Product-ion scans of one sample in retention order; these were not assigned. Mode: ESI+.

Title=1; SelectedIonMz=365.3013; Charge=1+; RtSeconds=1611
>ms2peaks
[96.9738, 17]  [109.0874, 3]  [123.1623, 4]  [151.1163, 5]
[165.1330, 3]  [179.1275, 5]  [207.2335, 5]  [221.1780, 3]
[239.2056, 3]  [249.2520, 3]  [253.1984, 3]  [261.1883, 6]
[287.2529, 5]  [289.3065, 3]  [291.1936, 5]  [295.3176, 3]
[305.2100, 9]  [307.3564, 11]  [309.2916, 12]  [319.3896, 6]
[321.2959, 5]  [323.2244, 6]  [329.3049, 12]  [333.3809, 3]
[337.3702, 5]  [346.3152, 4]  [347.2962, 100]  [348.3220, 13]

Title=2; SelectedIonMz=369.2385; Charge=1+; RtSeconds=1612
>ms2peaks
[117.1460, 3]  [149.1230, 3]  [193.1615, 4]  [247.0753, 4]
[249.1348, 6]  [251.2036, 4]  [253.1919, 4]  [265.2225, 3]
[267.2591, 7]  [273.1836, 4]  [277.2407, 4]  [281.0920, 9]
[291.0990, 6]  [295.1292, 14]  [307.2599, 4]  [309.2754, 15]
[310.1882, 7]  [311.3076, 5]  [312.3000, 3]  [313.2203, 16]
[323.3028, 6]  [325.3246, 3]  [326.2956, 6]  [327.2354, 15]
[333.2024, 14]  [350.3431, 19]  [351.2592, 100]  [352.3430, 11]

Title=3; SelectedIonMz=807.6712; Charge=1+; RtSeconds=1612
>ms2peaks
[134.1352, 10]  [142.9485, 16]  [146.9812, 70]  [184.0718, 100]
[205.0987, 11]  [452.7427, 12]  [459.2093, 17]  [477.2212, 20]
[493.6955, 12]  [544.6470, 14]  [571.7665, 11]  [581.5444, 14]
[602.5359, 12]  [624.5037, 14]  [663.5470, 13]  [671.5042, 19]
[720.4620, 45]

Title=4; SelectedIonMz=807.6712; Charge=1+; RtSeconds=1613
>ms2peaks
[506.4540, 6]  [529.1567, 5]  [551.4303, 90]  [599.4027, 5]
[622.6815, 14]  [623.6542, 8]  [624.6892, 9]  [631.5043, 5]
[661.4009, 4]  [693.6179, 6]  [702.7250, 8]  [709.8158, 24]
[717.6559, 5]  [719.5724, 11]  [720.6675, 25]  [721.6035, 11]
[729.5782, 5]  [731.5967, 6]  [746.0424, 4]  [747.5309, 17]
[748.5652, 61]  [749.5045, 19]  [763.6432, 7]  [764.7416, 6]
[771.6028, 11]  [773.6350, 6]  [789.5782, 100]  [790.6915, 20]

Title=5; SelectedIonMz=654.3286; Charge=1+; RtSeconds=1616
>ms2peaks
[514.5104, 3]  [596.5220, 3]  [597.7675, 3]  [598.4550, 4]
[623.6499, 3]  [635.8690, 5]  [636.7451, 14]  [637.4071, 100]

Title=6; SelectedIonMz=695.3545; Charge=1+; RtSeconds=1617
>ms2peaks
[184.0722, 10]  [276.1364, 5]  [277.1399, 2]  [356.1028, 8]
[357.1058, 3]  [557.4355, 100]

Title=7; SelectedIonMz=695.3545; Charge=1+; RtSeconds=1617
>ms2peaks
[276.0831, 4]  [356.1586, 3]  [557.5001, 100]  [597.5709, 4]
[676.4077, 6]  [677.4673, 7]

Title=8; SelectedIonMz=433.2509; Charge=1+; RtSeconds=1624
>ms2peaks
[105.0492, 3]  [117.0502, 6]  [131.0425, 15]  [193.0996, 9]
[207.1183, 3]  [233.1100, 2]  [235.1417, 100]  [309.1776, 4]
[311.1671, 46]  [312.2173, 3]  [313.2026, 4]  [320.8997, 5]
[322.8683, 4]  [355.2398, 4]  [414.4832, 4]  [415.3450, 16]
[416.2748, 3]

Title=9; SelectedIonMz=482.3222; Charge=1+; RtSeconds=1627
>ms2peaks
[341.3175, 27]  [421.2994, 2]  [463.4702, 3]  [464.3398, 100]
[465.2943, 6]

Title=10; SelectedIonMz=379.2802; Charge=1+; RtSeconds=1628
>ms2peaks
[239.1548, 6]  [249.2167, 3]  [275.2562, 2]  [291.3287, 3]
[295.3599, 2]  [305.3168, 4]  [319.2614, 11]  [321.3321, 3]
[323.3443, 9]  [325.3985, 2]  [337.3766, 3]  [338.3408, 3]
[343.3378, 8]  [351.4263, 3]  [360.3801, 8]  [361.3644, 100]
[362.1616, 11]

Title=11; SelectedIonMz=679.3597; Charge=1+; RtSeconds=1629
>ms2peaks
[184.0028, 100]  [184.9655, 20]  [186.0328, 3]  [351.2106, 2]
[423.2899, 3]  [424.3553, 3]  [491.3943, 2]  [495.5508, 6]
[505.4475, 3]  [513.5853, 6]  [539.5047, 3]  [560.1243, 5]
[621.4421, 6]  [622.4321, 4]  [636.2993, 4]  [637.3644, 3]
[643.6363, 2]  [644.6148, 3]  [648.5582, 3]  [661.5833, 6]
[662.4788, 36]  [663.5308, 5]

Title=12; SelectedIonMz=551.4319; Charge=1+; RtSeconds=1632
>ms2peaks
[104.1065, 10]  [184.0724, 19]  [185.0761, 4]  [295.1927, 96]
[313.2034, 100]  [331.2135, 8]  [533.3771, 2]

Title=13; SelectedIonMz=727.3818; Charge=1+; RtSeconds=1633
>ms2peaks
[543.4973, 12]  [544.5100, 4]  [606.6358, 3]  [607.5046, 2]
[628.6285, 15]  [629.6804, 7]  [667.4805, 100]  [668.5253, 49]
[669.4657, 21]  [708.7379, 4]  [709.5697, 8]  [710.4825, 2]

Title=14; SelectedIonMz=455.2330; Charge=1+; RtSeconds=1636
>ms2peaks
[197.1193, 58]  [198.0961, 48]  [198.9972, 9]  [297.2474, 6]
[300.3557, 7]  [301.3297, 6]  [305.2110, 27]  [309.1746, 6]
[325.1758, 9]  [329.2948, 6]  [333.2593, 6]  [335.2407, 18]
[351.2353, 8]  [353.3311, 7]  [355.4002, 6]  [367.2958, 7]
[377.2455, 16]  [395.2672, 21]  [397.3480, 8]  [399.2939, 15]
[408.4595, 6]  [409.4064, 7]  [411.4416, 8]  [419.3851, 10]
[420.2915, 7]  [436.4284, 51]  [437.3180, 100]  [438.4367, 10]

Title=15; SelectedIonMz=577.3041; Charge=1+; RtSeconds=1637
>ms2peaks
[184.1148, 15]  [237.2677, 5]  [239.2164, 6]  [265.2964, 17]
[295.2119, 11]  [321.2935, 16]  [339.3563, 7]  [439.3131, 8]
[440.3687, 11]  [441.3389, 15]  [455.3003, 15]  [457.3352, 20]
[471.3819, 10]  [472.4419, 6]  [489.3915, 7]  [499.4555, 8]
[503.5563, 6]  [517.5178, 15]  [519.4857, 14]  [521.3615, 7]
[532.5517, 6]  [535.5163, 12]  [536.5361, 25]  [541.5940, 10]
[558.4677, 51]  [559.4698, 100]  [560.5084, 10]  [568.8947, 44]

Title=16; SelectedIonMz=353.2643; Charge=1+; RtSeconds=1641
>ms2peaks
[109.0787, 8]  [111.1307, 4]  [123.1204, 9]  [125.1612, 5]
[137.1009, 6]  [151.1325, 21]  [165.1596, 8]  [179.2153, 4]
[183.2143, 3]  [191.2303, 5]  [193.1866, 13]  [233.1801, 8]
[247.2512, 6]  [249.1871, 7]  [251.2726, 4]  [257.1745, 4]
[265.2587, 4]  [275.2907, 4]  [279.2950, 4]  [293.2533, 10]
[295.1843, 14]  [297.1846, 6]  [307.1202, 6]  [309.3543, 7]
[311.3778, 4]  [317.3268, 24]  [335.3042, 100]  [336.3638, 8]

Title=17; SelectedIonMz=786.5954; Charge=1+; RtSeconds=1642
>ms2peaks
[184.0338, 100]  [504.4486, 3]  [522.4575, 3]  [530.3686, 3]
[601.6063, 23]  [603.5189, 2]  [726.7180, 7]  [727.6403, 14]
[728.6554, 5]  [750.5156, 2]  [754.5023, 3]  [768.5021, 11]
[769.4636, 6]

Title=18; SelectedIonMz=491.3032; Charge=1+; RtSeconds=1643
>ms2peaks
[133.0641, 6]  [239.1880, 22]  [297.3415, 3]  [333.3613, 3]
[337.3645, 3]  [341.2458, 9]  [351.2877, 5]  [371.3330, 4]
[372.2274, 4]  [385.4227, 7]  [400.1998, 3]  [403.1409, 8]
[415.4223, 4]  [417.3026, 6]  [428.2366, 3]  [431.3557, 11]
[433.3472, 9]  [435.3134, 14]  [445.4737, 4]  [447.4443, 10]
[449.4044, 3]  [455.3515, 10]  [456.4023, 6]  [459.3743, 5]
[463.3101, 4]  [473.3586, 100]  [474.2998, 17]  [483.0178, 5]

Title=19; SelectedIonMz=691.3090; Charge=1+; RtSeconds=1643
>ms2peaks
[184.0722, 12]  [185.0761, 1]  [691.3096, 100]

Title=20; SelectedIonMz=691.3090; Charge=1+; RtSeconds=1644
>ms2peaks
[184.0473, 86]  [185.0422, 14]  [385.2206, 14]  [435.3224, 21]
[571.3783, 13]  [593.5699, 22]  [615.4485, 12]  [631.4372, 33]
[633.6350, 24]  [635.4614, 14]  [647.6643, 10]  [661.3871, 14]
[672.5695, 29]  [673.5148, 100]  [674.5471, 26]

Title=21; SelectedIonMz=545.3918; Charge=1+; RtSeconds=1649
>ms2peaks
[193.1531, 7]  [307.2322, 5]  [325.3274, 7]  [337.1992, 10]
[357.2910, 7]  [405.3347, 7]  [425.3146, 13]  [441.4414, 6]
[443.4066, 6]  [467.3777, 11]  [469.4120, 6]  [471.1223, 6]
[472.7817, 5]  [484.7055, 7]  [485.4466, 20]  [486.5199, 10]
[487.4656, 15]  [489.3938, 8]  [499.5971, 9]  [500.5242, 5]
[501.4306, 11]  [503.4812, 8]  [509.4766, 18]  [510.4804, 16]
[513.5992, 7]  [526.8350, 21]  [527.4864, 100]  [528.4837, 27]

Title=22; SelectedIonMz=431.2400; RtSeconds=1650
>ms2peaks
[105.0320, 11]  [117.0802, 71]  [131.0352, 9]  [167.0942, 9]
[193.1142, 16]  [207.1557, 26]  [209.0275, 11]  [219.1655, 16]
[221.2175, 25]  [223.1289, 8]  [233.1698, 8]  [235.1381, 21]
[237.1621, 75]  [247.1573, 18]  [293.2692, 9]  [309.1716, 33]
[311.2415, 37]  [318.9810, 38]  [320.9495, 64]  [325.2669, 19]
[327.2167, 12]  [335.2073, 26]  [343.0828, 37]  [353.2315, 51]
[375.2553, 8]  [412.5002, 9]  [413.3260, 100]  [414.3247, 8]

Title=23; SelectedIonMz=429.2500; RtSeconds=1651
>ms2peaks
[117.0652, 4]  [131.0366, 10]  [181.1519, 4]  [192.9948, 4]
[207.0754, 21]  [208.9654, 6]  [221.1347, 13]  [235.2416, 5]
[307.1519, 5]  [309.1931, 32]  [310.1850, 10]  [311.2571, 7]
[313.2449, 4]  [318.9255, 35]  [325.1821, 15]  [340.9865, 100]
[351.2052, 17]  [355.4218, 4]  [359.1401, 6]  [369.2885, 18]
[370.3989, 5]  [371.2952, 5]  [372.2324, 8]  [373.2008, 48]
[383.3038, 4]  [410.4353, 4]  [411.3058, 41]  [412.3321, 7]

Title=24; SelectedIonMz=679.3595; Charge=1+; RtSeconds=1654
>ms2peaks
[184.0722, 100]  [185.0760, 11]  [351.2245, 18]  [679.3546, 6]

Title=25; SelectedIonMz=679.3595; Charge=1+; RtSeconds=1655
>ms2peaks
[184.0275, 100]  [185.0128, 10]  [351.2516, 50]  [397.3544, 2]
[423.3370, 4]  [538.4630, 3]  [557.5007, 2]  [566.4450, 3]
[585.5269, 2]  [619.6659, 5]  [621.5087, 10]  [623.4947, 2]
[643.4876, 4]  [661.4352, 29]  [662.5051, 21]

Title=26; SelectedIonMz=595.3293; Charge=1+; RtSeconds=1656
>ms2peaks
[251.2432, 8]  [295.3230, 6]  [339.2831, 23]  [340.1494, 9]
[421.4970, 7]  [439.4362, 7]  [447.2478, 6]  [449.2140, 6]
[457.4164, 13]  [483.3615, 6]  [510.4950, 22]  [511.4638, 10]
[518.4396, 7]  [519.3849, 10]  [520.5209, 7]  [534.4781, 11]
[535.5044, 44]  [536.6087, 8]  [537.5333, 44]  [539.2881, 39]
[547.3497, 9]  [550.6181, 6]  [551.6635, 9]  [559.5319, 16]
[567.1713, 6]  [576.5430, 8]  [577.4321, 100]  [578.2921, 85]

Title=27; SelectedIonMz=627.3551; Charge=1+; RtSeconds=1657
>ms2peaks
[299.1775, 7]  [326.2481, 5]  [327.1238, 6]  [345.2036, 31]
[346.2999, 7]  [353.1007, 5]  [371.2195, 11]  [392.3882, 5]
[393.2195, 7]  [403.2771, 5]  [457.4095, 9]  [505.2276, 6]
[507.3008, 11]  [522.3336, 5]  [539.4399, 6]  [542.2257, 6]
[549.5141, 6]  [551.3427, 6]  [553.4930, 6]  [564.5481, 5]
[567.4493, 6]  [568.5059, 6]  [569.4852, 15]  [571.0181, 5]
[581.4810, 5]  [594.7653, 5]  [609.4078, 75]  [610.2958, 100]

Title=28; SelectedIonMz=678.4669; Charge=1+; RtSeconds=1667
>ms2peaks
[184.0279, 100]  [468.2625, 2]  [537.5784, 4]  [566.5328, 9]
[573.4814, 2]  [602.5535, 2]  [618.3774, 3]  [620.4825, 4]
[646.5426, 5]  [660.6097, 13]  [661.5947, 35]

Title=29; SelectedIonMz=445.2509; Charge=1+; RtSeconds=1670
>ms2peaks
[105.0352, 3]  [129.0388, 4]  [131.0145, 9]  [167.1198, 3]
[181.1200, 3]  [193.0904, 4]  [207.0959, 28]  [219.0938, 4]
[221.0933, 68]  [223.0780, 12]  [231.0695, 5]  [233.1141, 5]
[237.0934, 51]  [307.2198, 3]  [309.1600, 48]  [319.2507, 2]
[323.2070, 4]  [324.3047, 2]  [325.1967, 12]  [327.1356, 25]
[341.0216, 9]  [349.2819, 12]  [367.2164, 12]  [389.2008, 23]
[426.4568, 4]  [427.2716, 40]  [428.3026, 6]  [429.1229, 100]

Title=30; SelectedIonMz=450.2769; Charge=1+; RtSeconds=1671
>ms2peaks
[117.1025, 4]  [131.0912, 3]  [207.0700, 100]  [207.8540, 3]
[209.1080, 2]  [221.1035, 2]  [311.2262, 4]  [337.1903, 6]
[344.2999, 5]  [415.2053, 50]  [431.4655, 5]  [432.3723, 13]
[433.3499, 30]  [434.3101, 2]

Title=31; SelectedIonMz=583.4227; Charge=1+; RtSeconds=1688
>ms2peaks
[215.2406, 6]  [300.9271, 6]  [325.2356, 8]  [327.3243, 6]
[332.2369, 6]  [341.2003, 8]  [377.3717, 7]  [379.2453, 6]
[389.3255, 8]  [449.4153, 7]  [457.5189, 14]  [480.4200, 6]
[497.5341, 13]  [498.5630, 30]  [507.4108, 7]  [522.4991, 7]
[523.5130, 17]  [525.4231, 38]  [526.2164, 27]  [527.3488, 62]
[537.4930, 11]  [538.5176, 14]  [541.2875, 14]  [548.4552, 13]
[555.6064, 6]  [564.4988, 20]  [565.5068, 100]  [566.4564, 36]

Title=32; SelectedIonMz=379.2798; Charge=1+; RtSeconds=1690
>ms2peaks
[137.1266, 3]  [165.1678, 3]  [177.1241, 2]  [179.1895, 4]
[245.2643, 5]  [249.2458, 5]  [255.2862, 3]  [259.2339, 4]
[263.1701, 4]  [265.1280, 3]  [277.2737, 3]  [279.3263, 3]
[281.3019, 4]  [291.2355, 7]  [313.3432, 4]  [319.3520, 8]
[320.2753, 2]  [321.2235, 14]  [323.1884, 9]  [333.4022, 5]
[335.3185, 4]  [337.3621, 5]  [343.3625, 8]  [347.3358, 4]
[351.3986, 3]  [361.3549, 100]  [362.1420, 15]  [363.0858, 3]

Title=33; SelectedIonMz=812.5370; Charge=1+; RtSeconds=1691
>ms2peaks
[184.0386, 8]  [207.9817, 90]  [454.2796, 4]  [530.4579, 2]
[548.4062, 2]  [605.6516, 92]  [627.6131, 55]  [645.7804, 5]
[714.6630, 45]  [724.7999, 3]  [725.6298, 100]  [727.6357, 3]
[752.5861, 4]  [753.7209, 4]  [754.7347, 2]  [777.5311, 2]
[794.5392, 6]  [795.6682, 3]

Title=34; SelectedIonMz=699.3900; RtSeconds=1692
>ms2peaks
[295.1127, 11]  [343.2374, 6]  [371.3959, 7]  [395.1834, 7]
[417.2389, 11]  [501.5988, 6]  [511.4311, 19]  [575.4863, 10]
[578.6609, 16]  [579.6355, 25]  [584.6061, 55]  [594.4756, 7]
[595.4615, 10]  [599.5974, 8]  [600.6155, 100]  [601.6252, 72]
[614.3879, 7]  [625.6413, 18]  [639.4760, 29]  [640.6031, 27]
[641.5240, 44]  [643.3632, 12]  [655.4883, 11]  [663.5537, 18]
[664.4980, 10]  [680.7538, 21]  [681.5636, 76]  [682.3908, 28]

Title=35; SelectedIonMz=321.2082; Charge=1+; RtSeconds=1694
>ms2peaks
[109.1064, 7]  [123.1551, 7]  [125.1191, 3]  [135.1586, 3]
[137.1578, 3]  [153.1616, 4]  [165.2093, 4]  [167.1850, 4]
[181.2284, 4]  [193.0439, 3]  [194.1236, 4]  [195.2283, 4]
[197.2379, 3]  [205.0854, 6]  [209.1874, 6]  [211.2169, 4]
[217.1475, 7]  [237.2597, 7]  [243.2278, 15]  [245.9637, 2]
[261.2632, 6]  [263.2908, 2]  [265.3109, 5]  [277.3189, 3]
[285.3238, 8]  [302.3636, 14]  [303.2942, 100]  [304.2169, 10]

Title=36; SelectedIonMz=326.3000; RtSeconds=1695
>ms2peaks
[98.1200, 2]  [99.1168, 3]  [130.0742, 3]  [137.0828, 6]
[138.1401, 4]  [166.1745, 2]  [182.1722, 4]  [183.2066, 3]
[191.1249, 3]  [194.2398, 3]  [205.1375, 3]  [206.1487, 5]
[210.1857, 3]  [222.2500, 4]  [228.2609, 2]  [234.2115, 3]
[242.2144, 6]  [248.1858, 13]  [249.2005, 3]  [250.2946, 5]
[263.2408, 2]  [265.8359, 3]  [268.3099, 7]  [291.2496, 2]
[298.3152, 67]  [308.2900, 100]  [309.2105, 37]

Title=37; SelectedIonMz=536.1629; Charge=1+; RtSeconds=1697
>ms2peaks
[91.0538, 2]  [105.0331, 2]  [117.0692, 9]  [118.0727, 2]
[147.0648, 3]  [149.0440, 49]  [167.0545, 14]  [221.0831, 10]
[223.0624, 11]  [225.0416, 3]  [239.0937, 6]  [281.0496, 59]
[299.0601, 100]  [326.9629, 5]  [341.0158, 10]  [344.9744, 20]
[355.0673, 2]  [359.0263, 15]  [395.3128, 3]  [415.0343, 44]
[503.1052, 3]

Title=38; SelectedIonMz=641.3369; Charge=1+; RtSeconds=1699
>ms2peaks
[167.0104, 3]  [178.0168, 2]  [191.0224, 7]  [193.0453, 89]
[207.0609, 6]  [209.1279, 5]  [281.1762, 2]  [295.1175, 13]
[297.1548, 9]  [311.2083, 3]  [313.1033, 66]  [323.2273, 4]
[397.1975, 14]  [399.2231, 26]  [401.1917, 100]  [417.1813, 3]
[423.3130, 4]  [501.2282, 38]  [503.3671, 11]  [519.2991, 6]
[521.3120, 40]  [537.3224, 2]  [542.6328, 4]  [543.5090, 4]
[563.4426, 4]  [622.5027, 2]  [623.5408, 13]  [624.3160, 7]

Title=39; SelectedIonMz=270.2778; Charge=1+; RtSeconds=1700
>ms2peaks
[116.1201, 2]  [131.0363, 3]  [142.1892, 3]  [149.0224, 3]
[153.0619, 6]  [158.1170, 9]  [163.1536, 4]  [178.1326, 3]
[183.1521, 3]  [186.2072, 7]  [188.1628, 3]  [194.2237, 3]
[196.1982, 3]  [209.2075, 6]  [210.2162, 10]  [211.1483, 7]
[212.1835, 4]  [214.2541, 3]  [216.1835, 3]  [220.2625, 3]
[224.1039, 7]  [225.2005, 2]  [228.2208, 14]  [235.2545, 9]
[238.2382, 4]  [242.2922, 5]  [252.1839, 100]  [253.1420, 57]

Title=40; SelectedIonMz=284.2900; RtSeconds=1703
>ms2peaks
[143.1553, 2]  [172.1286, 5]  [186.1596, 4]  [199.2538, 3]
[200.2173, 5]  [214.2544, 4]  [224.2421, 4]  [227.2880, 2]
[228.2677, 5]  [242.2229, 2]  [248.2580, 19]  [266.2498, 100]
[267.1559, 8]

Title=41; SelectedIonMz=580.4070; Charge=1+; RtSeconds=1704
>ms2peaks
[478.3670, 3]  [496.3904, 100]  [497.6617, 4]  [524.4137, 11]
[525.2520, 9]  [562.4485, 15]  [563.3875, 3]

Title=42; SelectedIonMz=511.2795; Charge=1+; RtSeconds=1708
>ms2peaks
[142.8994, 100]  [323.2074, 2]  [361.3749, 2]  [381.3133, 2]
[407.2868, 3]  [433.3713, 4]  [451.4163, 5]  [453.4088, 7]
[455.3408, 3]  [465.5237, 3]  [467.4650, 2]  [469.3589, 4]
[475.5536, 4]  [476.4703, 2]  [479.4406, 3]  [492.5443, 4]
[493.4828, 34]  [494.5136, 10]

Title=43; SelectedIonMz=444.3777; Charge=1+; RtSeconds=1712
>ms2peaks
[222.1391, 3]  [250.1583, 4]  [300.2723, 5]  [311.2942, 32]
[312.1838, 10]  [315.1603, 4]  [318.2948, 20]  [321.2592, 5]
[323.2176, 30]  [324.3736, 10]  [325.3104, 21]  [326.2423, 6]
[327.3123, 7]  [332.2473, 6]  [340.3331, 5]  [341.2875, 4]
[359.1138, 5]  [367.2871, 4]  [370.2627, 7]  [381.1881, 7]
[386.3383, 16]  [388.2005, 6]  [398.3734, 6]  [408.3513, 6]
[409.2905, 12]  [426.3418, 100]  [427.3143, 72]  [428.3011, 4]

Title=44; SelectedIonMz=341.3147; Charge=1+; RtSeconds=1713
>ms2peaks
[85.0994, 9]  [117.0735, 7]  [123.1343, 6]  [173.1459, 4]
[187.0663, 4]  [205.2224, 4]  [219.1480, 18]  [221.1346, 15]
[223.1448, 5]  [227.2748, 3]  [229.1666, 7]  [237.1305, 10]
[239.2986, 4]  [243.1080, 4]  [245.2087, 10]  [257.0990, 8]
[263.2579, 9]  [265.2380, 4]  [267.2379, 16]  [271.2480, 6]
[281.3316, 33]  [285.2255, 18]  [295.1834, 6]  [299.3295, 23]
[305.3082, 11]  [313.3687, 5]  [323.2692, 100]  [324.3526, 13]

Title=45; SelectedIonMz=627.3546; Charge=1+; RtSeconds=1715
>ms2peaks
[117.0694, 73]  [133.9148, 32]  [141.9515, 33]  [147.1764, 39]
[162.1256, 34]  [184.0734, 42]  [211.1795, 30]  [220.9217, 38]
[221.2659, 38]  [238.0279, 34]  [245.9462, 36]  [345.1993, 74]
[457.4149, 100]  [465.9286, 34]  [570.7076, 41]  [578.8799, 36]
[601.8903, 33]

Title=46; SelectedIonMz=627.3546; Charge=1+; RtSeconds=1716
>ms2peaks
[222.9001, 4]  [253.1636, 7]  [295.1047, 4]  [297.0949, 8]
[299.1407, 8]  [309.3195, 6]  [311.3441, 4]  [315.3019, 4]
[345.1963, 71]  [371.1931, 4]  [457.4676, 13]  [459.3539, 5]
[489.4862, 4]  [496.8477, 4]  [507.4662, 8]  [515.3774, 7]
[523.5583, 4]  [525.4932, 5]  [553.3970, 4]  [567.3351, 9]
[568.8049, 7]  [569.4586, 16]  [571.4951, 7]  [583.4797, 6]
[591.5049, 6]  [595.4414, 8]  [609.3602, 58]  [610.4078, 100]

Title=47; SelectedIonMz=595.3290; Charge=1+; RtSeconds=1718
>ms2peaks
[197.1308, 5]  [309.1942, 5]  [339.2745, 5]  [401.2560, 14]
[410.3655, 6]  [421.2952, 4]  [457.4355, 10]  [459.2705, 5]
[463.4169, 5]  [473.3222, 6]  [475.2126, 5]  [479.3145, 6]
[501.5209, 5]  [507.3827, 5]  [510.3779, 51]  [511.4527, 42]
[519.2271, 7]  [521.3880, 5]  [535.4873, 18]  [537.4055, 16]
[539.3652, 16]  [549.4630, 6]  [551.1926, 11]  [559.4155, 9]
[563.3804, 9]  [576.6024, 5]  [577.4241, 100]  [578.2402, 71]

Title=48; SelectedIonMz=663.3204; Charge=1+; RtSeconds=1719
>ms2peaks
[91.0536, 1]  [95.0855, 1]  [105.0324, 1]  [112.8545, 1]
[117.0689, 1]  [118.0000, 1]  [123.0402, 1]  [124.9360, 1]
[124.9999, 1]  [142.9469, 2]  [168.9172, 1]  [181.0818, 1]
[184.0721, 19]  [185.0759, 2]  [195.0986, 1]  [232.0853, 1]
[245.0905, 1]  [321.2069, 2]  [439.1995, 4]  [495.2623, 10]
[508.3952, 1]  [522.4238, 1]  [534.8590, 1]  [551.3250, 3]
[560.4987, 1]  [612.2695, 1]  [650.1760, 1]  [663.3188, 100]

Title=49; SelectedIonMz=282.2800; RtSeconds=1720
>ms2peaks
[81.0506, 4]  [96.1040, 3]  [109.1380, 5]  [111.0932, 4]
[122.8422, 4]  [135.1206, 3]  [137.1559, 2]  [142.0897, 4]
[163.1458, 5]  [165.1422, 4]  [170.1941, 8]  [184.1797, 7]
[198.2032, 6]  [212.2259, 10]  [222.0563, 2]  [224.1259, 3]
[226.1818, 11]  [240.2034, 4]  [246.1772, 6]  [247.2114, 49]
[264.2602, 20]  [265.3140, 100]

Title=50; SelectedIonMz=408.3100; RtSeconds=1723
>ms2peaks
[164.0986, 6]  [165.1163, 3]  [220.1644, 16]  [221.1408, 86]
[222.1398, 20]  [248.2260, 7]  [249.1663, 33]  [250.2038, 100]
[266.1695, 66]  [267.1777, 6]  [277.2302, 2]  [278.2074, 5]
[294.2386, 10]  [295.2334, 3]  [334.3315, 7]  [348.2982, 5]
[349.3877, 3]  [362.3164, 69]  [363.3030, 6]  [364.3440, 2]
[389.3942, 12]  [390.4219, 23]  [391.3639, 40]  [406.3411, 29]

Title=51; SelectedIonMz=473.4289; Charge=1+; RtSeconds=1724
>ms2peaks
[205.1880, 8]  [207.0915, 14]  [221.2279, 6]  [223.2165, 6]
[237.1686, 8]  [239.2389, 7]  [267.1453, 5]  [269.2142, 8]
[279.1735, 24]  [297.3024, 5]  [333.2714, 5]  [335.3209, 20]
[339.3031, 6]  [347.2144, 13]  [353.2768, 15]  [369.3790, 5]
[381.2740, 6]  [395.2992, 7]  [399.3837, 5]  [413.4635, 14]
[417.2959, 49]  [418.2601, 6]  [427.3985, 5]  [429.4165, 8]
[437.4012, 16]  [441.4289, 6]  [455.2921, 100]  [456.3824, 30]

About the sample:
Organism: Homo sapiens
Acquired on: LTQ Orbitrap Velos
Material: primary human airway epithelial cells
Extract: MPLEx chloroform/methanol, lipid phase
Time: 48 h
Method: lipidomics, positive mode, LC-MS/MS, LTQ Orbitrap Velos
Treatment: icMERS-CoV infection
Project: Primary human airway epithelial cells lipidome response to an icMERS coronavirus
